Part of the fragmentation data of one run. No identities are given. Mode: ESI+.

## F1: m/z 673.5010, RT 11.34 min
673.5043 100
393.2967 15
319.2300 15
671.5316 12
184.0721 11
291.1963 7
321.2442 6
445.2971 6
355.2838 6
585.4527 5

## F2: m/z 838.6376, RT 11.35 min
838.6382 100
184.0706 1

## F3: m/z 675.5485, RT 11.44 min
675.5507 100
673.5023 50
393.2958 14
291.1923 6
321.2451 6
184.0712 6
313.2741 4

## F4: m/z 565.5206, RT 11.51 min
563.4290 100
282.2796 16
310.3116 14
209.1193 14
453.3928 14
299.2227 12
565.5198 11
321.2038 10
311.3126 9
327.3358 7

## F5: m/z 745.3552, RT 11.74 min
577.4445 100
578.4474 31
439.3774 14
579.4488 11
411.3479 7
299.2214 6
461.3576 5
743.5295 4

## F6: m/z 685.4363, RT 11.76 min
685.4360 100

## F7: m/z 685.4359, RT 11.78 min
685.4360 100

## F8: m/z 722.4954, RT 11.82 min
685.4376 100
686.4383 29
551.3281 18
607.3912 17
495.2667 13
663.4583 9
552.3324 8
664.4557 6
608.3948 5
496.2661 5

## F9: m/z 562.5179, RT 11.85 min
306.2797 100
282.2768 38
560.5066 35
307.2820 24
324.2855 13
300.2902 11
559.5167 10
283.2799 10
559.4169 9
325.2932 6

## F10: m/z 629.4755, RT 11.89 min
629.4766 100
327.2546 12
519.4421 12
349.2356 8
563.4694 6
520.4448 5
183.1770 5
429.2980 4
541.4208 4
627.4889 4

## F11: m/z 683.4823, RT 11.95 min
615.4959 100
616.5002 42
617.5005 11
90.9744 4
680.5793 3
616.5809 3

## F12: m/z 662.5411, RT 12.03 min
662.5408 100
321.2403 3
311.2953 2
659.5367 1
496.2712 1

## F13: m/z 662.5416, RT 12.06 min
662.5404 100
321.2408 2
377.2692 2

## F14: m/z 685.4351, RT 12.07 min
685.4341 100
615.4939 69
616.5005 29
313.2730 6
617.5040 6
617.4656 4

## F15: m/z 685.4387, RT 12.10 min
685.4365 100
615.4955 84
616.4984 35
617.5035 6
683.4285 5

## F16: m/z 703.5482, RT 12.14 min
703.5480 100
447.3087 8
321.2420 7
701.5347 7
293.2064 7
587.4657 4
615.4967 4
448.3112 4
322.2433 3
425.3217 3

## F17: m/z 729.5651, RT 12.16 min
729.5659 100
685.4375 26
686.4440 16
727.5534 13
661.5402 11
321.2401 8
447.3073 6
662.5411 6
613.4844 5
293.2088 5

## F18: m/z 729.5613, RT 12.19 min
729.5634 100
685.4357 20
686.4440 16
727.5475 16
447.3095 16
321.2418 15
641.5049 6
687.4390 5
319.2242 5
409.3382 4

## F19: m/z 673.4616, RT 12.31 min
605.4744 100
606.4787 43
383.3160 13
607.4855 9
670.5536 7
439.3786 6
461.3541 6
671.5671 5
411.3440 4

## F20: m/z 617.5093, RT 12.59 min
617.5103 100
540.0029 20
558.0156 15
477.9863 10
393.9721 7
331.9536 7

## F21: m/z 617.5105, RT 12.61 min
617.5104 100
540.0107 21
393.9673 11
477.9964 9
455.9887 7
558.0149 7

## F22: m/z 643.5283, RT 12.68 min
643.5255 100
640.6050 5

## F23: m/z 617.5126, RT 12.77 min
617.5098 100
540.0050 16
558.0194 13
477.9915 8
313.2732 8
413.9673 7

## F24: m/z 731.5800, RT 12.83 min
731.5795 100
729.5638 11
321.2375 9
293.2103 6
615.4996 6
643.5231 5

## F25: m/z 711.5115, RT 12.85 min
643.5278 100
644.5298 51
645.5278 11
709.5389 8
90.9778 5

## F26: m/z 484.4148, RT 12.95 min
484.4147 100
218.1173 14
219.1236 3

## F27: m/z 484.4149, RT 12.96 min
484.4145 100
218.1168 13
219.1222 4

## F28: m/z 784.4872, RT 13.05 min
784.4839 100
504.2469 12
167.9788 7
325.2130 6
439.2172 6
631.5339 4
633.4991 4
185.9875 3
741.4495 3

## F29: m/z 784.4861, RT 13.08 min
784.4854 100
504.2461 11
439.2223 8
325.2117 7
167.9792 6
185.9892 4
633.5060 3
326.2094 3
505.2508 3
440.2259 2

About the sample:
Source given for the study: food metagenome
Mass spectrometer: maXis
Preparation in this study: Standard ethanol extraction of food; C18 reversed-phase UHPLC; Bruker maXis Impact qTOF, positive polarity LC-MS/MS.
Extract: ethanol
Method: C18 UHPLC, positive mode, maXis Impact
Data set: GFOP - Food - plate25 complex mixed
Accession: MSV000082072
